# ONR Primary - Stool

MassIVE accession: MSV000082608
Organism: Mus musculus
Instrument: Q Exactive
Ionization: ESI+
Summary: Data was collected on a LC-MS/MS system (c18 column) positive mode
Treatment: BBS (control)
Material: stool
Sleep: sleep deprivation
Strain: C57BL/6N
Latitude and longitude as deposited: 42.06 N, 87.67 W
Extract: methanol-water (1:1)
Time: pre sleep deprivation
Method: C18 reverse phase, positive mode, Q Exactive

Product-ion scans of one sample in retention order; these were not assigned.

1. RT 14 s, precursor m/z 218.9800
s (above 20% of base peak) | 218.983
m (5-20%) | 200.973,190.988,84.960
w (below 5%) | 208.963,201.974,191.989,190.953,182.961,172.978,162.993,153.009,134.999,116.988,102.970,84.081

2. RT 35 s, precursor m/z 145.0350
s (above 20% of base peak) | 122.019
m (5-20%) | 121.966,97.007,84.960
w (below 5%) | 100.112

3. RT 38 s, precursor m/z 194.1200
s (above 20% of base peak) | 194.117,188.924,135.044
m (5-20%) | 170.914,58.066
w (below 5%) | 138.066,107.049

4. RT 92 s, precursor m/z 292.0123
s (above 20% of base peak) | 282.028,264.019
m (5-20%) | 238.038,236.023,135.079,83.870

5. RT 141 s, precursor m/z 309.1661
s (above 20% of base peak) | 309.169,147.059
m (5-20%) | 209.128,162.021,118.032,84.081
w (below 5%) | 196.069,168.869

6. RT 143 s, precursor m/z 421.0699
s (above 20% of base peak) | 421.070,266.033,248.023
m (5-20%) | 222.044,220.027
w (below 5%) | 249.026,240.054,230.013,204.033

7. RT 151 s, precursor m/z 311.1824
s (above 20% of base peak) | 311.183
m (5-20%) | 293.173,110.072,81.104,70.065
w (below 5%) | 81.879,59.971

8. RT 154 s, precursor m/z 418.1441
s (above 20% of base peak) | 418.143
m (5-20%) | 288.081,267.133,139.084
w (below 5%) | 386.397,333.093,319.989,199.146,163.039,160.173,144.116,86.096

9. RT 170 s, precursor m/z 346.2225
s (above 20% of base peak) | 311.091,204.065,125.107,54.938

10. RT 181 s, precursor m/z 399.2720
s (above 20% of base peak) | 399.272
w (below 5%) | 217.143,201.116,120.076,94.042,91.913

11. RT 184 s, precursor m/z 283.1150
s (above 20% of base peak) | 283.115
m (5-20%) | 265.104,209.115,117.070,116.940
w (below 5%) | 84.081

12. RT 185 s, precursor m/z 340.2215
s (above 20% of base peak) | 340.219
m (5-20%) | 84.081
w (below 5%) | 313.137,114.923,91.910,57.908

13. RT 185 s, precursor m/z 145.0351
s (above 20% of base peak) | 122.019
m (5-20%) | 121.966,97.007,84.960
w (below 5%) | 117.070

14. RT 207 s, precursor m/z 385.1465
s (above 20% of base peak) | 385.147
w (below 5%) | 222.049,145.102,138.902,69.891,63.888

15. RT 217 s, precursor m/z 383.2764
s (above 20% of base peak) | 383.276
w (below 5%) | 120.769,97.385,85.557,76.762,68.502,67.187,59.580,53.834,51.187

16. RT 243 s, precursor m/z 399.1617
s (above 20% of base peak) | 399.161
m (5-20%) | 337.780,305.014,210.097,176.169,173.173,91.914

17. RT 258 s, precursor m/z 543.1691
s (above 20% of base peak) | 427.194,409.182,407.168
m (5-20%) | 509.551,428.192,400.707

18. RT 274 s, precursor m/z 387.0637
s (above 20% of base peak) | 387.064
m (5-20%) | 369.277,263.228,253.317,229.278,150.944,133.101,107.881,107.085

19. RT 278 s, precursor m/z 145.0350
s (above 20% of base peak) | 122.019,121.966
m (5-20%) | 97.007,84.960,62.929
w (below 5%) | 117.070,104.009

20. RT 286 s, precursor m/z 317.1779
s (above 20% of base peak) | 317.178
m (5-20%) | 271.206,192.863,64.894,56.965

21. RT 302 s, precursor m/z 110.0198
s (above 20% of base peak) | 87.004
m (5-20%) | 96.009,90.948,77.999,72.937,67.054

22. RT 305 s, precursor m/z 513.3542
s (above 20% of base peak) | 513.358
m (5-20%) | 500.530,471.306,453.081,224.960,208.930,165.105,141.009

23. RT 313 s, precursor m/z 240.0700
s (above 20% of base peak) | 162.019,105.033
m (5-20%) | 238.225,225.133,193.881,81.070,51.076

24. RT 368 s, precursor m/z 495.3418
s (above 20% of base peak) | 495.344,184.073
m (5-20%) | 86.096
w (below 5%) | 377.442,219.219,104.107

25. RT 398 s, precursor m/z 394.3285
s (above 20% of base peak) | 394.328
w (below 5%) | 335.167,156.847,78.073,62.905

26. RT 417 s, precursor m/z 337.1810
s (above 20% of base peak) | 337.182,335.167
m (5-20%) | 333.154,302.707,251.075,245.780,232.025,139.069,66.042,56.963
w (below 5%) | 54.006

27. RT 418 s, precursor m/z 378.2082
s (above 20% of base peak) | 355.192,337.182,335.166
m (5-20%) | 353.177,338.185,333.149
w (below 5%) | 378.210,90.948

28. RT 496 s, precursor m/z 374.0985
s (above 20% of base peak) | 357.069,287.007,91.057,73.047
m (5-20%) | 358.068,327.800,288.008,285.011,93.054,74.047

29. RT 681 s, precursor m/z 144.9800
s (above 20% of base peak) | 121.966,62.929
m (5-20%) | 103.956

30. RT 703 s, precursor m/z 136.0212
s (above 20% of base peak) | 136.021
w (below 5%) | 109.076,95.061,94.065,54.034

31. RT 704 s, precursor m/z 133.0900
s (above 20% of base peak) | 123.964,89.060,64.928
m (5-20%) | 121.966,89.002,62.930
w (below 5%) | 105.106,54.989

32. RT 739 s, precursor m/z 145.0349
s (above 20% of base peak) | 122.019,121.966
m (5-20%) | 97.008,84.960,62.929
w (below 5%) | 103.955
